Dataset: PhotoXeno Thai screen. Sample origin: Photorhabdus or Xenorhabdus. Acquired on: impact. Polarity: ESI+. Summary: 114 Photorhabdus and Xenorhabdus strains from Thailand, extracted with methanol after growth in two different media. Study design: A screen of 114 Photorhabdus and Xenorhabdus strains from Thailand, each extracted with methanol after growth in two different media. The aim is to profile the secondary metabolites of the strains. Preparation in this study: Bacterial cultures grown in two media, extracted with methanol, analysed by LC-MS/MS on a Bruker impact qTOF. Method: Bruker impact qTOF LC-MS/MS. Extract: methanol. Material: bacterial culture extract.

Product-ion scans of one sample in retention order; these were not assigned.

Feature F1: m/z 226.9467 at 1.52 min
msms = [
    (95.088,4),
    (106.973,6),
    (108.986,15),
    (126.063,7),
    (138.053,15),
    (158.964,100),
    (159.132,6),
    (160.978,3),
    (181.110,6),
    (185.110,5)
]

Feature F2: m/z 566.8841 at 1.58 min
msms = [
    (156.003,25),
    (158.964,35),
    (175.033,3),
    (177.985,8),
    (223.990,7),
    (226.951,100),
    (227.956,4),
    (236.033,4),
    (245.972,7),
    (273.121,3),
    (291.979,20),
    (294.938,3),
    (313.963,4),
    (362.926,10)
]

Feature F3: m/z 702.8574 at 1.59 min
msms = [
    (156.002,26),
    (158.964,44),
    (175.035,26),
    (177.982,6),
    (226.951,100),
    (236.033,6),
    (245.971,15),
    (249.060,6),
    (291.980,11),
    (311.010,8),
    (362.926,23),
    (430.911,10),
    (449.935,6),
    (494.262,7)
]

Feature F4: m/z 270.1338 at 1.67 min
msms = [
    (107.059,11),
    (126.054,5),
    (135.091,25),
    (136.094,3),
    (150.079,3),
    (163.087,100),
    (164.090,11),
    (172.062,4),
    (222.134,2),
    (270.137,4)
]

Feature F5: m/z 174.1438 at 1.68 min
msms = [
    (96.079,2),
    (98.096,3),
    (101.003,17),
    (107.085,3),
    (114.129,3),
    (117.057,2),
    (128.064,3),
    (128.142,100),
    (129.146,10),
    (130.065,3),
    (143.068,4),
    (170.061,3)
]

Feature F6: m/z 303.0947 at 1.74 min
msms = [
    (95.059,19),
    (126.054,28),
    (128.106,62),
    (129.101,44),
    (130.086,49),
    (136.061,100),
    (137.065,26),
    (138.068,12),
    (138.971,16),
    (147.113,51),
    (149.986,27),
    (164.995,14),
    (175.121,12),
    (234.127,12)
]

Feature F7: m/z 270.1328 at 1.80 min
msms = [
    (97.966,3),
    (107.059,8),
    (108.043,3),
    (126.054,10),
    (135.091,26),
    (136.094,2),
    (163.087,100),
    (164.089,8),
    (172.061,3),
    (211.091,3),
    (253.115,2)
]

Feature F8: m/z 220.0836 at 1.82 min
msms = [
    (119.051,9),
    (120.079,13),
    (134.953,13),
    (136.075,18),
    (138.969,8),
    (143.084,10),
    (146.058,12),
    (161.112,9),
    (186.054,8),
    (189.071,24),
    (190.075,14),
    (191.085,100),
    (192.091,19),
    (193.099,8)
]

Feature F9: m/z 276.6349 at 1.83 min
msms = [
    (105.033,6),
    (115.052,7),
    (120.080,7),
    (155.060,5),
    (190.077,8),
    (191.086,52),
    (192.093,87),
    (202.078,16),
    (203.085,34),
    (204.094,12),
    (205.101,17),
    (219.081,5),
    (220.088,100),
    (235.112,7)
]

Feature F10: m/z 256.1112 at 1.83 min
msms = [
    (96.079,20),
    (98.059,25),
    (100.073,26),
    (102.928,27),
    (103.052,25),
    (104.055,21),
    (108.080,16),
    (123.060,19),
    (126.089,18),
    (138.067,28),
    (163.087,20),
    (164.095,30),
    (193.133,100),
    (256.115,34)
]

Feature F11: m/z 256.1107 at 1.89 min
msms = [
    (98.059,57),
    (102.928,100),
    (103.054,30),
    (108.080,54),
    (109.075,29),
    (118.062,30),
    (120.080,30),
    (120.940,53),
    (126.090,61),
    (134.060,29),
    (138.101,29),
    (143.956,52),
    (149.068,35),
    (182.078,29)
]

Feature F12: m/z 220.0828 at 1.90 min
msms = [
    (104.052,8),
    (107.047,14),
    (119.057,8),
    (130.068,9),
    (131.072,16),
    (134.956,18),
    (146.059,11),
    (165.067,21),
    (189.070,28),
    (190.075,23),
    (191.084,100),
    (192.093,30),
    (193.096,9),
    (220.087,9)
]

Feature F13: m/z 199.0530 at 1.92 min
msms = [
    (96.934,19),
    (98.059,90),
    (109.074,22),
    (123.089,20),
    (124.111,98),
    (127.040,24),
    (128.948,22),
    (130.066,31),
    (137.070,41),
    (153.063,26),
    (154.073,100),
    (169.134,47),
    (191.084,21),
    (197.128,68)
]

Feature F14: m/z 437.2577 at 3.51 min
msms = [
    (109.064,24),
    (115.088,29),
    (116.070,28),
    (129.101,62),
    (175.120,56),
    (199.145,21),
    (220.089,26),
    (227.139,100),
    (230.149,22),
    (237.118,41),
    (298.175,26),
    (324.197,20),
    (404.259,23),
    (437.261,63)
]

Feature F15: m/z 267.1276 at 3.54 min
msms = [
    (97.967,60),
    (107.048,95),
    (108.042,21),
    (109.076,25),
    (110.070,56),
    (112.034,22),
    (112.085,36),
    (120.078,22),
    (129.067,20),
    (133.074,20),
    (134.027,100),
    (138.066,28),
    (186.112,23),
    (192.091,32)
]

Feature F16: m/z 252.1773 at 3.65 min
msms = [
    (95.059,4),
    (121.075,9),
    (122.083,10),
    (123.055,7),
    (123.091,5),
    (149.070,10),
    (149.107,3),
    (150.078,16),
    (151.086,35),
    (165.139,3),
    (177.102,8),
    (193.133,100),
    (194.136,12),
    (207.160,2)
]

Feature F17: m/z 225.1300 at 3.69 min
msms = [
    (103.053,13),
    (105.043,40),
    (105.070,12),
    (107.048,52),
    (120.079,28),
    (122.096,100),
    (124.038,32),
    (128.070,7),
    (147.090,17),
    (164.116,7),
    (165.101,10),
    (181.098,8),
    (181.142,13),
    (190.097,13)
]

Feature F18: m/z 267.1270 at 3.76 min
msms = [
    (97.968,29),
    (98.059,15),
    (103.053,29),
    (107.048,20),
    (108.078,14),
    (110.072,27),
    (112.036,38),
    (112.085,15),
    (126.102,17),
    (149.109,15),
    (152.056,28),
    (177.100,16),
    (196.095,100),
    (197.099,16)
]

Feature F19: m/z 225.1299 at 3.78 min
msms = [
    (97.075,5),
    (105.043,31),
    (106.046,4),
    (106.065,5),
    (114.102,11),
    (120.080,27),
    (122.096,100),
    (123.100,12),
    (124.038,19),
    (134.956,4),
    (147.091,17),
    (164.117,8),
    (181.144,13),
    (190.095,5)
]

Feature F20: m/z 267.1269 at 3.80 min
msms = [
    (97.967,21),
    (98.096,19),
    (110.071,100),
    (112.036,27),
    (120.081,40),
    (126.101,28),
    (130.065,32),
    (135.091,21),
    (149.106,30),
    (159.092,31),
    (161.109,23),
    (177.101,19),
    (196.095,61),
    (205.134,30)
]

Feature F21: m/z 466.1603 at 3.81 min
msms = [
    (100.073,4),
    (110.060,7),
    (111.044,4),
    (120.081,3),
    (128.070,31),
    (146.081,5),
    (170.081,23),
    (188.091,15),
    (233.074,7),
    (279.080,100),
    (280.082,12),
    (281.078,5),
    (430.196,3),
    (466.165,20)
]

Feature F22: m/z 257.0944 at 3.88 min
msms = [
    (112.087,32),
    (114.090,100),
    (126.103,27),
    (128.070,36),
    (128.107,34),
    (130.065,57),
    (132.044,42),
    (134.956,22),
    (157.075,22),
    (158.061,38),
    (159.092,19),
    (165.097,27),
    (193.131,27),
    (194.137,96)
]

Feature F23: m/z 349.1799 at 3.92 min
msms = [
    (100.075,4),
    (110.059,6),
    (128.069,14),
    (128.106,49),
    (129.071,2),
    (129.108,6),
    (132.101,25),
    (156.104,3),
    (164.082,5),
    (170.081,5),
    (174.112,10),
    (187.085,3),
    (191.091,7),
    (349.183,100)
]

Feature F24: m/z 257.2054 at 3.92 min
msms = [
    (100.074,9),
    (104.048,14),
    (114.091,100),
    (120.080,13),
    (126.101,7),
    (128.071,15),
    (128.106,8),
    (130.065,15),
    (132.043,16),
    (142.086,22),
    (158.061,12),
    (162.037,9),
    (190.029,8),
    (194.137,12)
]

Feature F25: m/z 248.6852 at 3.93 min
msms = [
    (111.090,14),
    (120.080,8),
    (128.107,56),
    (132.101,30),
    (135.092,12),
    (136.063,7),
    (149.070,8),
    (163.087,18),
    (164.094,29),
    (165.103,8),
    (174.113,6),
    (177.101,7),
    (193.134,100),
    (194.136,8)
]

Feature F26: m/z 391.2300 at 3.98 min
msms = [
    (108.080,13),
    (110.095,49),
    (111.099,4),
    (112.086,4),
    (112.111,15),
    (124.038,6),
    (149.022,5),
    (152.070,9),
    (179.155,96),
    (180.157,10),
    (205.134,6),
    (223.144,100),
    (224.147,14),
    (391.235,9)
]

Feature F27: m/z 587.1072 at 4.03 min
msms = [
    (143.118,32),
    (157.065,100),
    (169.133,34),
    (170.080,42),
    (183.148,41),
    (197.131,30),
    (209.088,30),
    (217.122,37),
    (260.075,59),
    (268.166,26),
    (303.098,59),
    (428.075,65),
    (429.080,30),
    (587.114,28)
]

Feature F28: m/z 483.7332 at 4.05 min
msms = [
    (98.060,32),
    (110.070,34),
    (136.075,93),
    (159.093,27),
    (169.133,30),
    (170.080,34),
    (183.149,50),
    (211.144,38),
    (227.139,64),
    (245.114,29),
    (261.124,40),
    (279.135,94),
    (285.119,37),
    (376.186,100)
]

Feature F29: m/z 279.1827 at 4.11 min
msms = [
    (103.053,6),
    (120.080,18),
    (155.061,5),
    (190.076,7),
    (191.085,58),
    (192.093,94),
    (193.097,13),
    (202.078,18),
    (203.085,27),
    (204.093,14),
    (205.100,16),
    (219.081,7),
    (220.088,100),
    (221.091,15)
]

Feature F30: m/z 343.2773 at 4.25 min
msms = [
    (98.004,8),
    (110.060,7),
    (112.021,11),
    (116.016,100),
    (118.065,13),
    (126.036,15),
    (128.106,8),
    (132.101,11),
    (144.011,16),
    (162.022,26),
    (176.054,13),
    (194.064,12),
    (202.069,13),
    (343.282,7)
]

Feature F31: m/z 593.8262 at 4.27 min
msms = [
    (227.139,44),
    (298.175,31),
    (313.121,19),
    (341.144,30),
    (343.134,22),
    (359.126,31),
    (380.236,22),
    (403.145,33),
    (405.135,39),
    (563.323,56),
    (563.828,32),
    (585.317,100),
    (585.819,64),
    (593.831,37)
]

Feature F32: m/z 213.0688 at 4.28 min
msms = [
    (98.059,7),
    (114.090,20),
    (134.027,6),
    (138.126,5),
    (142.038,6),
    (154.073,4),
    (164.070,30),
    (167.066,4),
    (168.101,4),
    (173.039,4),
    (183.148,12),
    (191.049,5),
    (210.021,7),
    (211.144,100)
]

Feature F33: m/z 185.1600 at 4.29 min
msms = [
    (96.993,22),
    (97.968,50),
    (100.930,24),
    (107.085,30),
    (115.053,63),
    (116.056,21),
    (122.082,45),
    (123.989,25),
    (124.993,22),
    (128.066,23),
    (135.090,25),
    (136.098,43),
    (140.050,29),
    (183.092,100)
]

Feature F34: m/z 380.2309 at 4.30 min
msms = [
    (112.086,4),
    (127.075,4),
    (145.085,40),
    (146.088,6),
    (173.080,7),
    (175.087,12),
    (204.066,7),
    (223.158,5),
    (279.198,38),
    (279.699,11),
    (280.139,4),
    (350.711,5),
    (371.722,6),
    (380.235,100)
]

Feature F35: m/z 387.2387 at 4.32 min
msms = [
    (112.086,2),
    (126.102,3),
    (175.087,11),
    (204.065,6),
    (221.092,5),
    (230.165,4),
    (253.166,2),
    (256.213,2),
    (286.206,38),
    (286.707,12),
    (287.208,2),
    (370.216,2),
    (378.731,2),
    (387.243,100)
]

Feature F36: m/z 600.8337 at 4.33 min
msms = [
    (133.061,5),
    (227.140,23),
    (298.175,15),
    (387.244,7),
    (561.324,6),
    (561.826,6),
    (570.330,32),
    (570.833,18),
    (571.332,6),
    (592.326,100),
    (592.826,50),
    (593.327,17),
    (593.827,7),
    (600.838,36)
]

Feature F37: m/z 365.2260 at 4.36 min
msms = [
    (120.080,7),
    (129.101,7),
    (134.026,100),
    (169.132,7),
    (184.043,11),
    (188.070,6),
    (197.128,6),
    (226.153,11),
    (269.175,23),
    (272.188,10),
    (325.718,13),
    (326.216,7),
    (341.218,6),
    (365.231,45)
]

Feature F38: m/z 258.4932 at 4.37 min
msms = [
    (112.086,25),
    (115.086,22),
    (126.102,28),
    (130.064,17),
    (146.059,44),
    (158.060,33),
    (175.086,100),
    (186.055,15),
    (188.150,21),
    (204.065,29),
    (221.092,15),
    (221.160,27),
    (243.162,97),
    (256.213,16)
]

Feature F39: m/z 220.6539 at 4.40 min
msms = [
    (103.053,18),
    (107.047,24),
    (108.068,24),
    (109.075,21),
    (115.054,15),
    (117.055,14),
    (131.048,18),
    (135.092,19),
    (165.071,14),
    (177.140,15),
    (189.070,24),
    (190.078,24),
    (191.086,100),
    (192.093,44)
]

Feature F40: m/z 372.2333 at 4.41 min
msms = [
    (112.086,2),
    (126.102,3),
    (159.092,5),
    (188.070,6),
    (205.097,3),
    (230.165,3),
    (239.187,2),
    (256.210,2),
    (279.198,33),
    (279.699,9),
    (280.201,2),
    (301.235,2),
    (342.713,2),
    (372.237,100)
]

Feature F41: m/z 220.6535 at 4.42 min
msms = [
    (95.060,15),
    (108.067,40),
    (109.075,18),
    (112.088,18),
    (115.052,19),
    (120.080,36),
    (123.090,15),
    (134.955,56),
    (138.054,22),
    (146.058,16),
    (163.041,19),
    (191.086,100),
    (192.092,86),
    (193.098,21)
]

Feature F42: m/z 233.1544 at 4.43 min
msms = [
    (112.086,40),
    (114.036,18),
    (129.101,40),
    (145.043,18),
    (145.097,17),
    (159.093,20),
    (162.122,29),
    (173.042,27),
    (174.054,17),
    (177.139,56),
    (188.117,43),
    (194.166,30),
    (213.047,17),
    (220.145,100)
]

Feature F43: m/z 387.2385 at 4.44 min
msms = [
    (112.086,4),
    (126.102,4),
    (136.973,4),
    (175.086,8),
    (204.066,3),
    (221.091,5),
    (230.163,4),
    (279.197,3),
    (286.206,27),
    (286.707,9),
    (318.181,5),
    (372.238,8),
    (372.741,3),
    (387.243,100)
]

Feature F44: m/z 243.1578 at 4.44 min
msms = [
    (112.085,52),
    (115.086,35),
    (126.102,22),
    (130.064,100),
    (136.111,69),
    (146.059,39),
    (159.091,59),
    (170.061,30),
    (188.069,86),
    (188.151,22),
    (195.161,45),
    (233.160,24),
    (239.151,64),
    (240.153,22)
]

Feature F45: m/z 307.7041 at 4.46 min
msms = [
    (103.053,10),
    (112.086,5),
    (114.101,7),
    (120.081,11),
    (130.065,7),
    (131.048,100),
    (132.051,12),
    (158.093,13),
    (175.119,8),
    (188.070,5),
    (202.122,6),
    (288.136,7),
    (305.162,31),
    (306.164,10)
]

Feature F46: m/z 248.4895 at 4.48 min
msms = [
    (112.086,32),
    (115.086,29),
    (126.102,49),
    (130.064,100),
    (132.080,26),
    (144.080,14),
    (146.060,36),
    (159.092,66),
    (170.060,40),
    (188.070,98),
    (214.152,22),
    (225.171,19),
    (233.159,62),
    (242.197,21)
]

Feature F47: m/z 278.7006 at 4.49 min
msms = [
    (104.052,7),
    (115.054,3),
    (191.085,4),
    (192.093,28),
    (193.097,5),
    (202.077,3),
    (203.085,13),
    (204.092,5),
    (205.101,17),
    (206.105,3),
    (220.088,100),
    (221.092,14),
    (235.112,12),
    (236.115,3)
]

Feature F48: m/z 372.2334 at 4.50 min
msms = [
    (126.102,3),
    (159.092,5),
    (188.071,7),
    (205.096,3),
    (223.157,3),
    (225.171,2),
    (239.151,1),
    (270.193,2),
    (279.198,30),
    (279.699,9),
    (280.201,1),
    (342.714,2),
    (363.725,1),
    (372.238,100)
]

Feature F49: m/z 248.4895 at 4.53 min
msms = [
    (112.086,34),
    (115.086,32),
    (118.064,13),
    (126.102,52),
    (130.064,91),
    (132.080,21),
    (146.059,35),
    (159.092,65),
    (170.060,40),
    (188.070,100),
    (214.152,30),
    (225.170,23),
    (233.159,73),
    (242.197,22)
]

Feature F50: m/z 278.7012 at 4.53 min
msms = [
    (120.080,13),
    (131.048,7),
    (191.084,6),
    (192.093,32),
    (193.097,3),
    (202.078,3),
    (203.085,14),
    (204.092,6),
    (205.100,17),
    (206.104,3),
    (220.088,100),
    (221.092,13),
    (231.080,5),
    (235.112,11)
]

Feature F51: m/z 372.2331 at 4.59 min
msms = [
    (112.086,3),
    (159.092,6),
    (188.070,7),
    (205.097,3),
    (214.144,2),
    (223.157,3),
    (225.171,2),
    (270.192,2),
    (279.198,30),
    (279.699,8),
    (342.713,4),
    (363.724,6),
    (364.226,2),
    (372.237,100)
]

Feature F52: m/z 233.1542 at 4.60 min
msms = [
    (97.074,19),
    (103.054,17),
    (112.086,49),
    (114.102,15),
    (115.086,42),
    (120.080,50),
    (132.080,42),
    (157.108,27),
    (158.084,25),
    (159.091,100),
    (174.134,29),
    (214.149,27),
    (217.085,30),
    (225.172,17)
]

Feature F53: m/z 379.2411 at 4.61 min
msms = [
    (112.086,2),
    (126.102,4),
    (159.092,7),
    (188.070,9),
    (205.097,3),
    (230.165,4),
    (239.186,2),
    (253.166,2),
    (256.213,2),
    (284.208,2),
    (286.206,34),
    (286.707,10),
    (349.721,2),
    (379.245,100)
]

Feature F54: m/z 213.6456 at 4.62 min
msms = [
    (95.049,6),
    (98.058,58),
    (105.069,8),
    (112.086,8),
    (114.090,24),
    (120.081,5),
    (138.125,18),
    (150.053,5),
    (154.073,27),
    (155.156,8),
    (168.101,7),
    (183.146,17),
    (211.143,100),
    (211.174,8)
]

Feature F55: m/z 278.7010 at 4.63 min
msms = [
    (112.086,27),
    (115.086,31),
    (126.101,31),
    (130.064,27),
    (159.091,27),
    (188.071,35),
    (192.093,34),
    (205.099,18),
    (220.088,100),
    (221.092,17),
    (221.159,23),
    (237.830,17),
    (239.187,16),
    (256.213,24)
]

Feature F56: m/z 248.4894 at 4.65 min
msms = [
    (112.086,34),
    (115.086,27),
    (126.102,40),
    (130.064,91),
    (132.080,22),
    (146.059,35),
    (159.092,65),
    (170.060,36),
    (188.070,100),
    (188.151,38),
    (221.160,14),
    (237.831,65),
    (238.165,14),
    (239.187,14)
]

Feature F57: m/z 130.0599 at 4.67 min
msms = [
    (95.060,14),
    (97.072,9),
    (101.966,13),
    (102.047,12),
    (103.053,100),
    (104.058,16),
    (105.046,22),
    (105.067,20),
    (112.954,8),
    (116.966,8),
    (117.056,39),
    (128.047,18),
    (128.062,9)
]

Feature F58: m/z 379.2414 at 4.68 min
msms = [
    (112.086,2),
    (126.102,4),
    (159.092,6),
    (188.070,7),
    (205.097,3),
    (230.165,3),
    (239.187,2),
    (256.213,2),
    (284.208,2),
    (286.206,30),
    (286.707,9),
    (349.722,2),
    (370.732,2),
    (379.245,100)
]

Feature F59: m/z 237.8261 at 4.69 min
msms = [
    (112.086,34),
    (115.086,13),
    (130.064,44),
    (132.079,29),
    (144.080,11),
    (146.059,32),
    (157.108,28),
    (159.092,100),
    (160.095,14),
    (170.059,24),
    (174.136,13),
    (183.149,14),
    (188.070,70),
    (225.170,21)
]

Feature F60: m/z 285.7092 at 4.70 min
msms = [
    (114.090,11),
    (115.086,10),
    (130.064,23),
    (151.038,100),
    (152.042,13),
    (159.091,11),
    (188.071,28),
    (192.092,14),
    (193.097,15),
    (220.088,11),
    (221.092,43),
    (237.832,16),
    (265.118,14),
    (283.225,11)
]

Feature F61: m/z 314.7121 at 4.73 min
msms = [
    (114.090,100),
    (115.094,6),
    (142.086,92),
    (143.089,8),
    (150.129,6),
    (171.149,6),
    (185.165,19),
    (188.176,24),
    (196.133,8),
    (213.160,40),
    (214.163,5),
    (220.167,6),
    (227.176,5),
    (301.260,9)
]

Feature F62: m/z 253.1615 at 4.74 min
msms = [
    (112.086,32),
    (115.086,27),
    (126.102,40),
    (130.064,89),
    (132.080,20),
    (146.059,34),
    (159.092,64),
    (170.060,34),
    (188.070,100),
    (188.150,39),
    (221.159,29),
    (237.831,60),
    (238.165,26),
    (239.186,13)
]

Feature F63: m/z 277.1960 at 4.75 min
msms = [
    (112.086,13),
    (115.085,17),
    (126.102,16),
    (130.064,16),
    (159.092,14),
    (188.071,20),
    (192.093,29),
    (203.086,11),
    (205.100,15),
    (220.088,100),
    (221.159,11),
    (235.111,15),
    (237.830,10),
    (263.203,10)
]

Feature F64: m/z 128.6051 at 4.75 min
msms = [
    (102.047,51),
    (103.053,32),
    (107.057,40),
    (112.955,21),
    (116.904,40),
    (116.985,49),
    (127.029,26),
    (127.054,100)
]

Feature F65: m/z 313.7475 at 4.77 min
msms = [
    (114.090,96),
    (115.093,6),
    (142.086,100),
    (143.089,8),
    (150.129,7),
    (171.149,7),
    (185.165,22),
    (188.176,31),
    (196.133,9),
    (213.159,47),
    (220.168,8),
    (227.176,6),
    (301.260,12),
    (313.752,15)
]

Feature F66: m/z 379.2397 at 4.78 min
msms = [
    (112.086,2),
    (126.102,3),
    (159.092,5),
    (188.071,7),
    (205.097,3),
    (230.165,3),
    (239.187,2),
    (256.213,2),
    (284.208,2),
    (286.206,31),
    (286.707,10),
    (349.721,2),
    (370.733,2),
    (379.245,100)
]

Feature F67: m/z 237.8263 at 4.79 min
msms = [
    (103.053,9),
    (112.086,19),
    (114.101,7),
    (115.086,17),
    (120.080,100),
    (121.083,6),
    (126.102,22),
    (131.048,7),
    (132.079,6),
    (154.097,10),
    (166.086,10),
    (188.151,39),
    (221.160,18),
    (225.169,7)
]

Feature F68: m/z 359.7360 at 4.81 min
msms = [
    (120.080,8),
    (126.102,6),
    (166.086,5),
    (220.087,4),
    (230.166,4),
    (253.166,3),
    (256.214,3),
    (284.210,3),
    (286.206,31),
    (286.707,8),
    (301.235,2),
    (320.747,4),
    (330.216,3),
    (359.740,100)
]

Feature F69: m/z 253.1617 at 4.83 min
msms = [
    (112.086,33),
    (115.086,31),
    (126.102,40),
    (130.064,90),
    (132.080,19),
    (146.059,34),
    (159.092,58),
    (170.060,33),
    (188.070,100),
    (188.150,37),
    (205.097,12),
    (221.159,33),
    (237.831,66),
    (238.165,30)
]

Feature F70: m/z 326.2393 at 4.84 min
msms = [
    (100.075,9),
    (100.111,12),
    (114.090,100),
    (115.094,7),
    (120.082,9),
    (128.106,7),
    (130.064,8),
    (134.977,7),
    (142.086,32),
    (171.149,17),
    (199.142,8),
    (213.166,8),
    (216.066,9),
    (258.076,7)
]

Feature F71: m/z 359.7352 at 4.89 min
msms = [
    (112.085,6),
    (115.088,4),
    (120.079,8),
    (126.102,9),
    (134.025,6),
    (166.085,6),
    (205.102,6),
    (220.087,8),
    (230.164,5),
    (239.186,4),
    (286.204,32),
    (286.707,8),
    (357.206,4),
    (359.740,100)
]

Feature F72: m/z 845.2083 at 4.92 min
msms = [
    (126.055,3),
    (136.061,75),
    (137.063,4),
    (348.071,100),
    (349.073,14),
    (350.077,3),
    (410.028,6),
    (540.037,5),
    (633.207,2),
    (633.253,2),
    (845.211,4)
]

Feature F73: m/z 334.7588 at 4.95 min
msms = [
    (100.075,5),
    (114.090,100),
    (115.094,7),
    (131.129,5),
    (142.086,86),
    (143.089,7),
    (185.165,40),
    (186.168,4),
    (213.161,47),
    (214.164,6),
    (230.197,16),
    (326.245,40),
    (327.249,8),
    (334.763,13)
]

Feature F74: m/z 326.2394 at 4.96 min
msms = [
    (110.059,9),
    (114.090,100),
    (115.092,7),
    (120.079,8),
    (130.065,7),
    (131.129,7),
    (132.080,9),
    (142.086,43),
    (171.149,35),
    (172.153,7),
    (185.166,10),
    (199.143,11),
    (213.169,11),
    (230.199,10)
]

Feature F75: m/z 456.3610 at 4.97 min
msms = [
    (104.051,9),
    (114.091,100),
    (142.085,81),
    (143.088,12),
    (185.166,16),
    (213.167,10),
    (227.176,14),
    (326.245,20),
    (327.246,10),
    (334.764,58),
    (335.265,27),
    (343.282,80),
    (344.283,16),
    (456.366,99)
]

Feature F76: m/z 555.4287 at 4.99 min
msms = [
    (114.091,49),
    (120.080,13),
    (130.049,13),
    (142.084,52),
    (159.094,13),
    (197.127,14),
    (213.161,40),
    (214.162,14),
    (326.245,42),
    (334.763,27),
    (343.280,26),
    (361.724,14),
    (456.366,24),
    (555.434,100)
]

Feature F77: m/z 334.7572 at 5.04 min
msms = [
    (100.075,5),
    (114.090,100),
    (115.094,6),
    (131.129,5),
    (142.086,91),
    (143.089,7),
    (185.165,48),
    (186.168,5),
    (188.176,3),
    (213.161,54),
    (214.164,6),
    (230.197,19),
    (326.245,52),
    (327.249,9)
]

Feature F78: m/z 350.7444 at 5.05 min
msms = [
    (114.090,100),
    (118.067,31),
    (120.079,19),
    (134.026,13),
    (142.086,81),
    (185.165,54),
    (213.160,56),
    (245.138,11),
    (262.169,13),
    (326.208,10),
    (326.246,36),
    (327.247,9),
    (343.282,34),
    (350.749,15)
]

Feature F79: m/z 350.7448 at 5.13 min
msms = [
    (114.091,33),
    (118.068,100),
    (119.071,5),
    (142.086,32),
    (185.166,4),
    (213.162,10),
    (217.137,30),
    (218.139,4),
    (230.197,8),
    (245.132,12),
    (326.247,8),
    (343.282,50),
    (344.285,7),
    (350.748,12)
]

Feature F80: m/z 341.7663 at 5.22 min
msms = [
    (100.111,100),
    (101.114,6),
    (114.090,61),
    (128.106,29),
    (142.086,53),
    (156.101,19),
    (185.165,23),
    (199.180,12),
    (213.161,24),
    (227.175,19),
    (230.197,14),
    (326.248,11),
    (340.260,29),
    (341.771,19)
]

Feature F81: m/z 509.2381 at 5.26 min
msms = [
    (107.049,41),
    (128.107,40),
    (148.074,80),
    (150.089,34),
    (156.101,50),
    (160.042,80),
    (228.068,81),
    (247.133,51),
    (266.085,100),
    (283.110,55),
    (301.979,33),
    (379.245,53),
    (406.249,83),
    (509.244,66)
]

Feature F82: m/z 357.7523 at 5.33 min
msms = [
    (100.111,55),
    (114.091,27),
    (118.068,100),
    (128.106,15),
    (133.085,9),
    (142.086,31),
    (156.102,10),
    (217.137,11),
    (230.197,12),
    (231.152,13),
    (245.131,9),
    (343.282,41),
    (344.284,9),
    (357.756,16)
]

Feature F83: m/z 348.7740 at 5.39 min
msms = [
    (100.111,100),
    (101.114,7),
    (114.090,31),
    (128.106,40),
    (142.086,24),
    (156.101,28),
    (185.165,8),
    (199.180,18),
    (227.175,19),
    (230.198,11),
    (340.261,14),
    (343.281,34),
    (344.284,6),
    (348.778,16)
]

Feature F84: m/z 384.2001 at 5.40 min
msms = [
    (100.111,3),
    (133.085,5),
    (142.086,2),
    (144.076,5),
    (166.091,3),
    (185.164,3),
    (213.160,2),
    (326.245,2),
    (348.778,7),
    (349.280,3),
    (357.298,4),
    (381.197,5),
    (381.700,3),
    (384.204,100)
]

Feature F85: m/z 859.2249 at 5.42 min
msms = [
    (97.027,2),
    (136.061,74),
    (137.064,4),
    (348.070,100),
    (349.073,11),
    (410.026,4),
    (540.035,7),
    (647.223,3),
    (859.228,4)
]

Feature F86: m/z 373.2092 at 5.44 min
msms = [
    (102.066,28),
    (114.090,18),
    (118.067,15),
    (120.080,15),
    (121.064,62),
    (133.086,82),
    (142.085,24),
    (144.077,100),
    (166.089,42),
    (177.112,38),
    (188.103,17),
    (196.133,21),
    (221.137,15),
    (229.153,15)
]

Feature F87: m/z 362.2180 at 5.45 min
msms = [
    (100.111,100),
    (102.067,28),
    (114.090,24),
    (118.068,12),
    (124.079,17),
    (128.106,38),
    (133.085,36),
    (142.085,25),
    (156.101,20),
    (177.113,9),
    (227.175,17),
    (262.171,11),
    (340.262,13),
    (354.273,12)
]

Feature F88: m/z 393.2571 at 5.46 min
msms = [
    (102.066,9),
    (124.079,10),
    (133.085,76),
    (144.077,49),
    (151.075,10),
    (155.098,9),
    (159.091,8),
    (166.090,30),
    (177.112,39),
    (188.103,15),
    (221.137,11),
    (299.215,26),
    (391.195,11),
    (393.261,100)
]

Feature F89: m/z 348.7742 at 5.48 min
msms = [
    (100.111,100),
    (114.091,30),
    (128.106,24),
    (142.086,26),
    (156.101,19),
    (185.165,13),
    (199.180,10),
    (213.160,13),
    (227.177,12),
    (244.213,7),
    (326.244,8),
    (340.260,13),
    (343.282,20),
    (348.778,16)
]

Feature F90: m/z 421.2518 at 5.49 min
msms = [
    (112.086,1),
    (133.086,2),
    (149.023,2),
    (152.055,1),
    (159.092,2),
    (188.071,5),
    (205.098,2),
    (272.175,2),
    (298.692,1),
    (328.217,16),
    (328.718,6),
    (391.731,1),
    (419.224,4),
    (421.256,100)
]

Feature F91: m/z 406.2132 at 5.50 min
msms = [
    (122.063,1),
    (133.085,5),
    (144.076,3),
    (166.090,3),
    (177.112,2),
    (188.103,1),
    (210.116,1),
    (232.128,1),
    (247.070,1),
    (403.210,5),
    (403.711,3),
    (404.207,2),
    (404.704,1),
    (406.218,100)
]
